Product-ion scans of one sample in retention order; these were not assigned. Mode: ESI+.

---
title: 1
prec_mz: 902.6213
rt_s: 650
mz: [115.0783,117.0901,157.1236,186.1234,215.1443,233.1733,244.1692,389.2534,447.2955,505.3358,563.3682,601.5229,621.4142,635.4639,679.4563,680.4659,737.4957,738.5115,795.5357,853.5860,900.6465,902.6206]
intensity: [3.7,6.5,6.7,5.8,2.9,3.5,4.0,5.8,3.0,4.8,4.8,3.6,8.6,3.1,5.4,3.1,8.3,3.1,7.5,4.9,3.4,100.0]

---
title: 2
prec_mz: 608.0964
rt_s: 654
mz: [117.0900,175.1353,277.2112,313.1942,380.2484,380.7450,389.2411,390.2509,409.2715,409.7693,438.2874,447.2945,467.3029,496.3304,505.3284,506.3398,563.3810,605.5811]
intensity: [25.9,36.3,34.6,45.0,50.1,30.7,37.9,46.9,51.8,35.9,41.1,100.0,39.8,26.9,31.7,29.1,75.4,24.6]

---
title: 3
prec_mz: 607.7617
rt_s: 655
mz: [117.0916,175.1323,277.2212,313.2800,331.2002,389.2534,409.2573,409.7663,429.2861,447.2982,467.3133,468.8151,505.3307,546.3484,563.3741,605.3962]
intensity: [100.0,59.1,50.2,65.3,50.2,67.3,54.9,54.4,50.8,96.9,47.1,39.4,87.1,39.4,83.4,47.7]

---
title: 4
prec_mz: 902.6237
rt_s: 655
mz: [99.0813,117.0900,157.1237,175.1323,186.1233,233.1738,273.1875,307.2633,389.2507,447.2931,448.2939,505.3358,506.3344,563.3771,621.4197,679.4604,680.4619,737.5052,795.5370,844.2283,853.5859,902.6225]
intensity: [2.4,4.0,2.7,4.1,6.2,3.4,3.8,3.0,4.5,4.7,3.0,8.6,2.7,6.9,6.9,6.8,3.5,6.4,4.2,3.5,4.4,100.0]

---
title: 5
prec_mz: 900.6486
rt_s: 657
mz: [99.0795,117.0902,157.1060,175.1324,186.1236,233.1756,244.1630,291.2149,307.2650,389.2518,447.2935,505.3318,563.3779,621.4258,679.4605,680.4684,737.5065,738.5103,795.5419,843.8862,853.5787,900.6356]
intensity: [40.3,100.0,45.9,54.3,49.8,30.6,50.0,39.4,32.4,52.7,73.6,79.1,65.3,49.1,58.1,33.1,66.2,34.9,47.3,34.4,33.1,29.1]

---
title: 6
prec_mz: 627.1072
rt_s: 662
mz: [117.0901,121.0626,186.1226,215.1508,331.2076,380.2406,389.2518,415.9772,447.2915,448.2991,467.8071,477.9964,505.3356,541.0051,542.0112,560.0200,563.3920,621.4218,622.0256,623.0314,624.0334,625.0393]
intensity: [4.8,2.4,2.4,2.9,2.7,2.3,2.9,4.4,5.6,4.1,3.0,3.9,3.8,4.6,8.2,5.8,2.5,4.4,3.0,10.8,100.0,11.8]

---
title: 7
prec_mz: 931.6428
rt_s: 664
mz: [99.0785,117.0919,157.1218,175.1305,186.1214,307.2591,389.2520,447.2928,505.3322,563.3747,621.4221,622.4197,679.4604,680.4590,737.5155,795.5429,854.5844,877.9139,878.2523,878.5776,929.1837,931.6456]
intensity: [3.8,7.1,3.8,5.4,4.7,7.6,6.5,6.4,7.4,7.5,9.3,3.8,8.6,4.0,4.0,6.1,3.6,6.7,4.2,3.2,3.6,100.0]

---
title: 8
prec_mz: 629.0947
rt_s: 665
mz: [115.0755,117.0919,175.1317,186.1240,331.2106,371.2399,380.2463,380.7480,389.2515,409.2686,438.2913,438.7901,447.2926,448.2975,467.3108,505.3327,506.3361,563.3721,616.4722,621.4183,622.4265,629.0913]
intensity: [2.0,2.7,3.2,3.4,3.5,2.6,6.0,2.4,7.3,5.4,3.8,4.5,6.8,2.7,3.8,7.9,2.1,4.9,8.1,4.4,3.3,100.0]

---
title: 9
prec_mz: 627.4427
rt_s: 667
mz: [117.0883,175.1348,186.1242,313.2005,351.2245,380.2444,389.2516,409.2693,438.2811,447.2892,467.3077,496.3313,505.3326,525.3472,542.0093,563.3767,564.3793,616.4755,621.4183,622.4248,624.0341,625.0374]
intensity: [9.4,9.0,7.7,7.8,7.4,7.2,14.5,18.1,10.8,21.8,12.2,10.3,13.5,8.7,8.3,14.2,6.7,10.3,18.6,7.0,100.0,20.9]

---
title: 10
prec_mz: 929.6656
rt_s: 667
mz: [117.0920,157.1214,175.1338,186.1248,215.1474,233.1727,244.1665,307.2632,389.2511,447.2920,448.2877,505.3341,563.3699,621.4163,622.4218,679.4589,737.5046,795.5477,796.5475,853.5813,911.6274,929.6653]
intensity: [80.0,48.8,61.2,62.3,28.6,44.2,33.9,32.4,71.8,68.1,27.4,67.4,61.2,76.7,36.8,100.0,89.6,54.4,26.1,51.6,35.4,28.8]

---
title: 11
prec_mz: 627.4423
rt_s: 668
mz: [175.1332,313.1992,351.2208,380.2474,389.2506,409.2690,409.7715,438.2820,438.7905,447.2926,448.2979,467.3094,505.3318,506.3395,542.0107,563.3716,564.3790,616.4741,621.4199,622.4185,624.0349,625.0331]
intensity: [12.4,10.5,12.8,17.0,22.4,16.0,10.2,25.0,8.5,35.3,8.5,18.3,28.8,9.0,12.8,23.2,10.2,37.9,23.7,8.4,100.0,16.8]

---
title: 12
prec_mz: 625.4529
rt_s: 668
mz: [393.9703,475.9921,477.9892,540.0057,541.0082,558.0156,622.0287,623.0314]
intensity: [2.1,2.3,4.8,11.1,2.0,3.7,100.0,23.6]

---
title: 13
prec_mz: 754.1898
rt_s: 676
mz: [133.0852,166.1270,175.1337,184.0724,233.1706,263.2376,351.2208,389.2496,396.2416,659.5912,679.4564,711.9645,712.2097]
intensity: [69.4,56.4,87.1,100.0,59.2,58.5,55.1,55.8,74.9,84.4,53.1,73.5,70.8]

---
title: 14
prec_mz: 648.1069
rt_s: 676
mz: [117.0935,175.1359,186.1238,215.1425,233.1734,331.2082,351.2214,380.2511,380.7510,389.2522,409.2618,438.2917,447.2962,467.3071,496.3408,496.8334,505.3306,506.3333,563.3704,621.4195,622.4295,648.1053]
intensity: [8.0,2.8,3.6,3.2,3.0,2.7,2.9,5.6,2.7,8.4,4.4,3.7,7.1,6.4,2.8,3.5,5.8,2.7,6.3,7.5,2.4,100.0]

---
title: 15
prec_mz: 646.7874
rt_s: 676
mz: [115.0764,117.0904,175.1313,186.1246,313.1995,351.2253,351.7294,371.2442,380.2455,389.2505,409.2620,429.2737,438.2881,447.2892,448.2996,467.3055,467.8080,496.3290,505.3308,563.3676,619.3862,621.4246]
intensity: [26.8,66.8,29.2,46.1,73.5,33.4,28.0,29.5,46.1,57.5,59.3,28.3,100.0,94.0,25.0,25.6,44.0,34.9,86.4,54.2,29.2,81.3]

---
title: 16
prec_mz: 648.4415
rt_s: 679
mz: [117.0922,175.1332,255.1562,351.2223,380.2436,389.2517,409.2698,409.7728,438.2875,438.7949,447.2952,467.3091,467.8079,496.3297,496.8389,505.3336,506.3411,563.3796,583.3892,621.4151,622.4256,648.4407]
intensity: [2.8,3.8,1.7,1.8,3.6,4.6,3.7,1.7,3.7,2.6,5.8,2.7,3.1,3.9,1.5,4.4,1.5,5.9,1.7,6.2,1.8,100.0]

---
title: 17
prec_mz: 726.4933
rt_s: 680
mz: [133.0878,158.0927,175.1337,233.1785,439.2776,497.3170,584.3844,621.4095,679.4541,680.4590,722.7247,722.9707,723.4755,726.4902]
intensity: [4.1,5.1,8.3,4.7,5.0,9.4,5.9,5.3,4.2,4.3,6.5,4.9,4.3,100.0]

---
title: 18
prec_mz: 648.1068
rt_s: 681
mz: [117.0911,175.1344,186.1232,313.1984,351.2271,371.2411,380.2469,380.7429,389.2516,409.2687,409.7696,438.2874,438.7922,447.2933,467.3073,496.3288,505.3339,525.3472,563.3768,621.4203,622.4222,648.1063]
intensity: [2.0,2.6,2.0,2.3,2.9,2.9,5.3,2.4,6.1,5.5,4.0,5.0,2.3,6.0,5.2,3.1,4.8,3.3,5.6,5.1,2.1,100.0]

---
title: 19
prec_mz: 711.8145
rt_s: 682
mz: [133.0833,157.1053,175.1358,317.2064,351.2238,388.2497,417.7739,438.2881,446.2851,447.2915,504.3287,525.3480,573.4913,709.4526,711.8133]
intensity: [8.5,7.8,10.7,12.2,5.5,5.3,4.8,4.8,4.8,12.1,10.5,6.9,8.8,4.7,100.0]

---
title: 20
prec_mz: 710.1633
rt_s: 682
mz: [117.0908,133.0854,317.2121,405.2413,505.3378,525.3494,563.3685,621.4166,707.4653]
intensity: [48.3,55.6,100.0,53.9,55.6,50.5,48.3,56.7,61.1]

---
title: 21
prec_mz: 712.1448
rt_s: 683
mz: [135.1155,233.1745,263.2368,306.2794,317.2070,447.2953,463.2868,467.8131,496.3233,504.3224,505.3357,533.8426,573.4890,700.4621,712.1495]
intensity: [7.0,12.7,12.8,13.0,14.4,7.5,7.4,7.0,10.4,8.1,14.7,9.8,20.2,8.0,100.0]

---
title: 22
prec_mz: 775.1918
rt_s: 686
mz: [117.0928,157.1032,177.1119,233.1747,252.2695,264.2666,371.2444,375.2379,425.2626,447.2964,454.2879,505.3282,512.3254,512.8298,621.4223,653.4059,659.5958,680.4418,715.4716,737.2336,773.5070,775.1876]
intensity: [6.3,7.0,4.2,5.7,4.7,4.3,4.6,5.2,5.6,7.1,6.2,6.2,6.6,4.2,5.2,5.0,7.6,4.8,4.2,5.4,4.6,100.0]

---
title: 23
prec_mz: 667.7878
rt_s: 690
mz: [87.0447,117.0909,233.1792,280.2603,300.2864,380.2456,389.2521,409.2680,438.2897,447.2895,467.3015,467.8067,487.3279,496.3210,505.3499,554.3719,554.8732,563.3754,564.3806,621.4131,648.4398,667.7856]
intensity: [3.1,5.6,3.2,3.1,3.8,5.3,6.0,3.9,9.0,5.1,4.5,3.7,3.3,3.1,4.6,4.4,3.6,11.0,3.5,5.4,3.8,100.0]

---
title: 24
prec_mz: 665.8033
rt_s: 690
mz: [117.0901,175.1330,282.2850,300.2866,371.2352,380.2451,389.2524,409.7698,429.2864,438.2837,438.7862,447.2929,467.3043,496.3260,505.3319,525.3533,525.8494,554.3677,563.3804,564.3798,621.4125]
intensity: [59.8,57.7,36.7,61.1,36.3,87.8,86.5,38.4,35.8,100.0,34.9,72.5,85.6,67.7,86.0,36.3,44.1,36.7,85.6,38.4,74.2]

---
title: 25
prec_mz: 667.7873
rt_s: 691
mz: [117.0905,175.1325,186.1243,331.2108,380.2445,380.7473,389.2511,409.2646,409.7632,438.2856,447.2947,467.3113,467.8023,496.3376,496.8313,505.3291,525.3530,563.3738,583.3874,612.4116,621.4152,667.7887]
intensity: [9.1,5.2,5.2,3.6,4.6,3.1,8.0,7.9,3.2,6.2,7.8,13.7,4.1,3.7,4.7,6.3,5.9,6.2,3.4,3.9,8.5,100.0]

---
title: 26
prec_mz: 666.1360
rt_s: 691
mz: [117.0909,175.1301,282.2784,351.2240,380.2429,389.2534,409.2661,409.7648,438.2812,438.7882,447.2917,467.3093,467.8118,496.3288,496.8271,505.3354,525.3511,525.8538,554.3790,563.3808,621.4131,622.4194]
intensity: [73.3,51.2,23.8,39.2,34.6,48.1,77.9,29.1,54.3,37.0,100.0,62.3,48.3,54.1,35.6,67.1,42.8,24.8,25.7,63.2,71.9,38.0]

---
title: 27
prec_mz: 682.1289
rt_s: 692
mz: [99.0823,117.0920,177.1130,186.1241,282.2826,438.2879,613.4881,666.6368,678.6951,678.9538,682.1276]
intensity: [8.9,12.7,7.6,8.1,12.6,11.7,13.9,10.0,10.5,9.1,100.0]

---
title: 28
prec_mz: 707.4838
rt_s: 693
mz: [639.4956,640.4997,641.5048,703.9572,704.2094,704.4666,704.7134,704.9634]
intensity: [100.0,49.4,9.6,17.6,37.8,35.3,23.1,15.9]

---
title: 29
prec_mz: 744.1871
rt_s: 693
mz: [115.0723,117.0901,166.1302,175.1343,184.0753,306.2780,308.2936,381.2342,410.2598,429.2810,438.2823,439.2987,447.2906,563.3732,599.5020,600.5074,601.5043,737.4996,740.7259]
intensity: [37.2,47.5,32.2,32.2,25.3,68.1,74.7,25.3,32.8,33.7,24.1,27.2,29.4,28.1,100.0,92.5,42.8,47.5,23.8]

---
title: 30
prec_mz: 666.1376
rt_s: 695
mz: [157.1233,175.1327,186.1232,313.1971,331.2094,371.2441,380.2436,389.2544,409.2680,438.2906,438.7868,447.2940,467.3052,467.8055,496.3267,496.8292,505.3358,525.3507,525.8539,554.3704,563.3799,621.4254]
intensity: [30.7,45.2,33.5,39.4,47.2,31.7,79.2,86.0,100.0,70.1,43.6,93.6,49.8,39.8,52.0,53.5,98.8,57.4,36.8,34.2,72.5,74.3]

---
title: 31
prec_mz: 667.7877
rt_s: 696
mz: [117.0908,175.1333,313.1983,331.2068,351.2260,380.2454,389.2502,409.2685,438.2881,438.7912,447.2904,467.3067,467.8064,496.3284,496.8275,505.3316,563.3753,564.3734,583.3925,621.4146,622.4237,667.7876]
intensity: [2.1,2.4,2.4,1.9,2.8,4.0,3.8,5.4,4.2,4.2,5.6,6.2,2.9,4.8,2.5,4.4,4.2,1.9,2.0,3.7,2.3,100.0]

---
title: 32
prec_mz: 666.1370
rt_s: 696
mz: [117.0901,175.1337,186.1253,233.1752,331.2088,351.2226,380.2412,380.7488,389.2477,409.2642,438.2849,438.7876,447.2946,467.3067,467.8080,496.3273,505.3320,525.3486,554.3759,563.3757,621.4166,622.4260]
intensity: [45.6,88.2,35.1,37.6,35.4,44.1,49.1,35.9,70.6,98.2,93.0,40.8,100.0,98.8,42.3,36.5,98.2,43.3,48.6,67.7,92.8,36.8]

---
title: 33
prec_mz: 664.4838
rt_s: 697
mz: [157.1192,175.1313,186.1232,331.2100,351.2285,371.2422,380.2450,389.2533,409.2691,409.7679,438.2876,438.7885,447.2925,467.3091,467.8109,496.3289,505.3324,525.3493,545.3729,563.3746,564.3799,621.4227]
intensity: [33.2,48.7,46.0,39.6,43.8,32.1,100.0,96.8,99.9,61.5,76.2,42.0,85.8,88.7,43.6,57.0,83.9,66.1,33.5,74.6,36.1,91.6]

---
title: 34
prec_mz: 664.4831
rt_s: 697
mz: [117.0903,157.1049,175.1323,313.1986,351.2240,380.2457,389.2527,409.2655,409.7684,429.2840,438.2896,438.7873,447.2932,467.3090,467.8135,496.3271,496.8347,505.3361,525.3489,554.3669,563.3755,621.4221]
intensity: [59.7,30.6,35.6,29.6,31.7,64.9,76.5,92.9,54.2,44.4,85.0,53.8,100.0,73.6,34.4,51.1,43.4,81.3,42.0,40.3,50.8,82.0]

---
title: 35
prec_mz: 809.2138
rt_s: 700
mz: [99.0783,117.0902,157.1208,175.1322,184.0721,186.1260,233.1740,389.2397,447.2808,467.3058,496.3198,505.8125,534.3402,563.3721,592.3850,621.4048,639.3941,639.4976,640.5029,752.4940,806.5946,809.2121]
intensity: [4.1,7.5,5.1,4.3,5.3,5.1,4.8,5.3,6.0,7.5,5.4,4.5,8.4,8.7,5.9,4.7,4.9,19.0,7.7,4.1,6.7,100.0]

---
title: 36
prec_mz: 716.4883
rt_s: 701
mz: [99.0814,117.0928,175.1331,215.1417,306.2796,395.2496,438.2879,447.2903,467.3120,481.3117,482.3177,535.3446,540.3535,599.4995,601.5190,621.4068,621.4874,623.4980,667.7853,668.4532,714.9726,716.4853]
intensity: [5.6,5.6,6.1,4.0,9.8,8.6,7.2,4.2,4.3,3.5,4.3,3.8,5.5,4.3,9.8,3.8,4.3,6.6,9.1,5.1,11.1,100.0]

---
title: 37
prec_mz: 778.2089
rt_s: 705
mz: [115.0745,117.0913,175.1364,180.1066,184.0721,313.1993,402.2498,432.2709,438.2886,447.2846,468.3081,505.3303,548.8548,563.3779,577.8730,681.5789,718.7214,737.5065,740.4673,741.2380,759.4967,775.5518]
intensity: [34.9,68.8,30.9,40.0,100.0,30.5,36.7,60.0,31.6,30.2,30.5,34.9,51.7,46.6,47.6,51.7,30.5,30.9,51.3,58.9,31.6,32.0]

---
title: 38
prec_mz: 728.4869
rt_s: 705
mz: [685.4348,686.4375,687.4435,726.4777]
intensity: [100.0,48.0,10.6,2.1]

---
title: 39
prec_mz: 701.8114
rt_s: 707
mz: [81.0321,117.0916,133.0866,175.1299,233.1873,349.1858,381.2424,409.2675,447.2982,489.3053,518.3456,564.3738,601.5272,607.4016,621.4083,622.4059,665.4464,679.4684,700.2404,701.8113]
intensity: [4.5,7.5,3.9,4.0,3.5,4.8,4.6,5.4,3.6,3.9,3.7,4.4,4.9,4.4,5.2,5.3,5.0,7.8,3.6,100.0]

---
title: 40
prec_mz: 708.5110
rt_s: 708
mz: [188.1039,439.1978,440.2242,495.2654,496.2694,497.2693,534.8397,551.2507,551.3276,552.3298,553.3324,607.3899,608.3965,609.3959,621.3898,663.3546,663.4518,664.4547,665.4551,686.7888,687.1371,687.4672]
intensity: [4.0,9.1,2.4,67.9,20.1,3.8,4.1,3.9,90.2,34.7,4.2,100.0,39.9,8.9,2.1,2.8,76.1,39.5,7.5,4.3,4.8,4.4]

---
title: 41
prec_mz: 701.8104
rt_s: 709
mz: [87.0436,117.0921,133.0859,157.1056,166.0878,186.1241,409.2564,431.2763,447.2960,460.3097,467.3102,496.3278,563.3836,564.3748,621.4127,685.4315,701.8123]
intensity: [3.3,9.2,4.4,4.3,4.0,3.6,4.0,6.6,3.1,4.6,3.5,3.3,3.9,4.3,6.8,3.1,100.0]

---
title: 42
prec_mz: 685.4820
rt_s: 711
mz: [117.0902,157.1225,233.1736,313.1976,371.2430,380.2442,380.7475,389.2484,409.2644,409.7697,438.2900,447.2903,467.3079,467.8090,496.3282,505.3323,525.3558,554.3627,563.3708,583.3928,621.4203,679.4647]
intensity: [55.0,43.1,55.5,46.8,41.9,58.8,44.3,93.1,94.1,47.1,93.8,100.0,85.8,46.5,52.6,62.6,49.8,41.3,49.1,43.3,67.8,88.2]

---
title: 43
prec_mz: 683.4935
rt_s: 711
mz: [117.0900,175.1323,233.1745,313.1979,351.2228,380.2460,389.2477,409.2656,409.7698,438.2855,438.7899,447.2945,448.2952,467.3073,467.8108,496.3269,505.3354,525.3505,563.3774,621.4143,679.4548,680.4587]
intensity: [60.0,39.0,37.7,50.2,37.2,41.0,64.9,95.9,45.7,89.0,35.9,95.3,44.3,80.4,58.6,91.2,100.0,52.5,60.8,71.6,99.2,35.7]

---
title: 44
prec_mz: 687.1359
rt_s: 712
mz: [117.0900,351.2239,380.2444,380.7451,389.2522,409.2654,409.7672,438.2871,438.7921,447.2915,448.2926,467.3099,467.8085,496.3304,505.3317,525.3494,554.3734,563.3762,621.4182,679.4605,685.4426,687.1351]
intensity: [2.6,2.4,2.7,1.9,4.1,5.0,2.4,4.7,2.9,5.1,2.1,3.8,2.1,3.3,3.3,3.3,2.1,3.8,4.9,5.0,11.6,100.0]

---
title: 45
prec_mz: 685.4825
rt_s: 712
mz: [117.0906,175.1324,186.1242,371.2403,380.2449,389.2489,409.2654,409.7692,438.2865,438.7904,447.2912,467.3069,467.8081,496.3351,505.3378,525.3475,525.8470,554.3751,563.3748,621.4203,622.4231,679.4587]
intensity: [55.6,48.4,39.8,41.4,45.7,73.2,88.3,39.7,80.9,37.4,71.6,66.1,32.3,53.2,100.0,34.8,38.2,28.5,63.0,66.9,33.8,82.6]

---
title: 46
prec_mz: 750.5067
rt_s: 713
mz: [99.0827,117.0927,157.1020,165.0999,347.1978,350.7162,380.2501,388.2482,429.2779,438.2899,446.2736,447.2874,467.3047,475.3070,475.8083,504.8216,525.3536,562.3826,621.4031,707.7148,708.2253,750.5098]
intensity: [3.7,3.5,3.8,5.3,4.7,3.3,4.2,4.3,3.7,4.6,5.4,5.1,5.6,4.5,3.7,3.8,4.5,3.7,3.4,6.6,6.6,100.0]

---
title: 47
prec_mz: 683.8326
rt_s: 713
mz: [117.0915,175.1332,313.1982,371.2358,380.2461,380.7484,389.2530,409.2679,438.2894,438.7914,447.2917,448.2979,467.3088,467.8112,496.3291,505.3365,525.3452,554.3798,563.3784,621.4188,679.4600,680.4738]
intensity: [65.1,41.2,49.3,49.0,56.2,47.7,93.8,96.6,100.0,65.3,80.1,35.7,92.5,38.9,84.9,59.3,65.8,42.4,69.6,72.4,86.4,40.6]

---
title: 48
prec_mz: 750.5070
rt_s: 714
mz: [117.0882,175.1346,186.1245,388.2452,417.2646,438.2849,446.2823,447.2877,467.3065,467.8092,496.3265,505.3347,533.3470,533.8466,563.3765,621.4274,622.4083,679.4556,686.8021,707.9672,730.2307,750.5104]
intensity: [4.7,3.6,3.1,4.1,4.7,4.1,5.9,4.8,3.7,3.5,4.1,4.3,4.0,3.3,7.4,5.1,3.1,4.9,3.1,5.2,3.7,100.0]

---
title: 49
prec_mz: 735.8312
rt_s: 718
mz: [99.0797,117.0909,157.1239,233.1748,313.2042,389.2531,424.2776,438.2870,467.3042,467.8059,482.3181,496.3265,511.3370,540.8551,599.5099,687.1302,732.9838,733.2314,733.4826,733.7333,733.9778,735.8344]
intensity: [3.7,5.2,3.7,4.1,4.6,4.0,5.5,5.7,7.2,5.1,4.8,4.0,3.6,4.4,3.8,4.4,7.0,24.9,25.0,14.3,8.5,100.0]

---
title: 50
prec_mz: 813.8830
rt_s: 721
mz: [99.0789,117.0909,133.0866,175.1340,186.1238,313.1977,447.2884,467.3041,483.8025,525.3485,570.3698,621.4166,641.5035,642.5128,643.5170,679.4649,737.5109,781.5113,796.5436,810.5324,810.5836,813.8815]
intensity: [7.3,7.7,4.5,6.5,3.5,3.8,5.4,3.8,6.6,5.6,6.2,4.1,4.9,8.2,7.0,3.7,3.7,3.5,3.7,4.1,4.0,100.0]

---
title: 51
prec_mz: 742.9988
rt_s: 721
mz: [89.0615,115.0746,117.0871,186.1246,505.3310,511.8420,519.3254,533.3561,563.3650,599.5065,600.5215,686.8013,687.1387,740.7449,740.9827]
intensity: [59.4,47.6,52.4,51.3,42.2,43.3,40.6,41.7,50.2,100.0,47.6,49.2,46.0,77.0,49.2]

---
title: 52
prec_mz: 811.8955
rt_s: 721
mz: [133.0859,157.1201,186.1199,233.1723,363.1946,396.2408,409.2665,425.2602,447.2875,454.2730,512.3212,554.3735,599.3690,641.5115,642.5156,643.5251,679.4411,737.5109,795.5414,808.5574,809.5514,810.0533]
intensity: [10.2,9.5,10.0,14.4,12.0,8.7,11.0,9.0,12.0,12.6,17.8,9.0,9.9,100.0,47.1,11.4,13.5,12.5,12.2,9.1,9.2,10.8]

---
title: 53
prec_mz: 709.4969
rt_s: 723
mz: [438.7834,447.2882,496.3281,641.5110,642.5139,643.5164,667.4156,686.7999,687.1478,687.4641,705.8124,706.1480,706.2833,706.4082,706.4780,706.5709,706.8158,707.1523,707.4705,707.7173,707.8177,707.9669]
intensity: [3.3,3.8,3.2,100.0,56.9,9.5,4.0,5.0,4.4,5.8,7.9,74.9,3.4,3.3,80.4,3.9,52.5,32.7,23.7,20.4,3.3,29.2]

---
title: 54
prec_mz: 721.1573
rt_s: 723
mz: [99.0791,157.1214,166.0908,175.1299,186.1265,409.2617,438.2988,496.3337,518.3415,601.5181,621.4841,623.5078,624.4897,679.4519,685.4366,717.4407,718.4772,718.7180,718.9722,719.2280,719.4819,721.1563]
intensity: [5.4,4.0,3.9,4.0,4.0,6.0,4.1,5.7,4.5,5.3,4.7,4.4,3.7,5.8,3.9,3.7,8.5,15.8,17.5,7.3,7.9,100.0]

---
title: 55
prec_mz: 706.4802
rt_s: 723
mz: [117.0918,175.1345,244.1678,331.2114,380.2497,389.2481,400.2658,409.7713,438.2881,448.2946,467.3093,467.8133,496.3297,525.3452,554.8729,621.4126,622.4219,641.5133,642.5163,643.5119,679.4542,706.4852]
intensity: [5.4,5.3,3.7,3.3,7.5,4.0,3.1,3.0,8.5,3.2,7.5,3.6,7.8,3.9,3.4,5.7,3.9,47.4,16.1,4.7,4.9,100.0]

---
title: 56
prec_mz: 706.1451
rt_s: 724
mz: [117.0905,186.1229,215.1435,313.2015,380.2444,389.2467,409.2669,409.7639,438.2881,447.2901,467.3081,496.3310,496.8245,505.3330,525.3514,525.8525,554.3715,563.3686,641.5125,642.5182,679.4583,706.1469]
intensity: [5.2,6.8,4.1,4.3,4.2,6.0,9.8,5.4,10.6,4.5,5.2,7.9,3.9,9.3,4.2,3.6,3.8,6.1,24.1,8.1,7.3,100.0]

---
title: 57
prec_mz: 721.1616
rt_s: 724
mz: [117.0927,133.0857,173.0938,243.1572,389.2517,409.2608,447.2869,460.2969,489.3224,495.3178,505.3275,519.3344,525.3547,601.5297,623.4967,665.4411,679.4654,718.4725,718.9675,719.2091,719.4974,721.1584]
intensity: [4.2,4.8,4.1,4.9,8.0,4.9,6.3,4.7,7.3,4.1,4.4,4.4,5.7,5.8,5.1,3.9,4.8,12.4,7.7,5.6,4.3,100.0]

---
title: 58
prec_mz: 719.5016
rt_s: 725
mz: [87.0445,99.0805,117.0926,233.1765,380.2505,402.2570,403.2490,409.2806,431.2691,447.2908,491.3221,496.3356,505.3389,548.8693,549.3511,563.8589,601.5211,606.4039,607.3911,621.4834,623.4959,717.4400]
intensity: [54.0,45.4,70.7,50.5,68.2,55.5,63.6,78.8,49.0,60.6,46.5,50.0,42.9,45.4,50.5,49.5,100.0,49.5,43.9,48.5,72.2,53.0]

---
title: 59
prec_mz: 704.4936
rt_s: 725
mz: [117.0891,157.1047,157.1187,331.2083,351.2225,380.2436,380.7473,389.2501,409.2635,438.2877,438.7887,447.2916,467.3110,467.8123,496.3240,505.3387,525.3554,554.3724,563.3769,583.3903,641.5063,679.4562]
intensity: [41.0,35.4,36.6,35.4,29.7,36.3,40.2,38.3,40.0,100.0,35.4,70.7,67.7,46.0,47.6,83.9,46.4,30.5,60.5,40.0,47.2,76.5]

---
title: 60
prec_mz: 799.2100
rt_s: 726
mz: [87.0444,99.0788,117.0907,157.1043,157.1226,175.1303,233.1792,342.2209,374.2220,409.7672,432.2697,438.2869,467.3042,519.3262,519.8385,548.3641,548.8573,577.3754,621.4294,737.4981,783.4980,799.2065]
intensity: [3.9,4.6,10.3,6.3,4.2,5.8,3.3,3.5,3.8,4.5,5.0,5.7,4.3,3.9,3.3,3.6,3.6,5.8,4.4,3.5,5.1,100.0]

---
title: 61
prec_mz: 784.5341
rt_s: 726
mz: [117.0885,157.1012,184.0695,380.2461,381.2312,409.2698,417.2616,438.2852,439.2748,460.3006,468.8018,497.3178,505.3350,615.4973,621.4203,642.4265,679.4517,780.7545,781.0215,781.2540,781.5165,784.5306]
intensity: [5.3,6.1,10.3,6.8,6.1,4.8,4.1,4.6,7.1,6.9,6.0,5.1,4.7,11.5,4.8,5.2,6.7,6.5,6.8,7.3,4.4,100.0]

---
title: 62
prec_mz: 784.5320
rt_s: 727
mz: [117.0896,184.0733,389.2529,438.2853,438.7917,467.3032,468.2944,468.7889,497.3244,505.3323,526.3450,555.3589,615.4979,737.5120,744.7417,780.4952,780.7507,781.0127,781.2584,781.5107,782.5818,784.5291]
intensity: [3.8,8.3,3.3,4.8,3.6,3.8,6.1,3.7,4.5,4.3,3.4,3.4,3.4,4.0,3.3,3.5,7.2,11.0,6.3,7.3,4.2,100.0]

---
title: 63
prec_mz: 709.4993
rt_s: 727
mz: [641.5143,642.5172,706.1476,706.4827,706.8160,707.1524,707.4854,707.8191]
intensity: [16.4,7.9,60.7,100.0,62.9,34.1,13.8,4.2]

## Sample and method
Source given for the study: food metagenome
MS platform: maXis
Sample: material: food; method: C18 reverse phase, positive ESI, maXis Impact HD; extract: ethanol-water
Title: GFOP - Food - Plate1-26;28
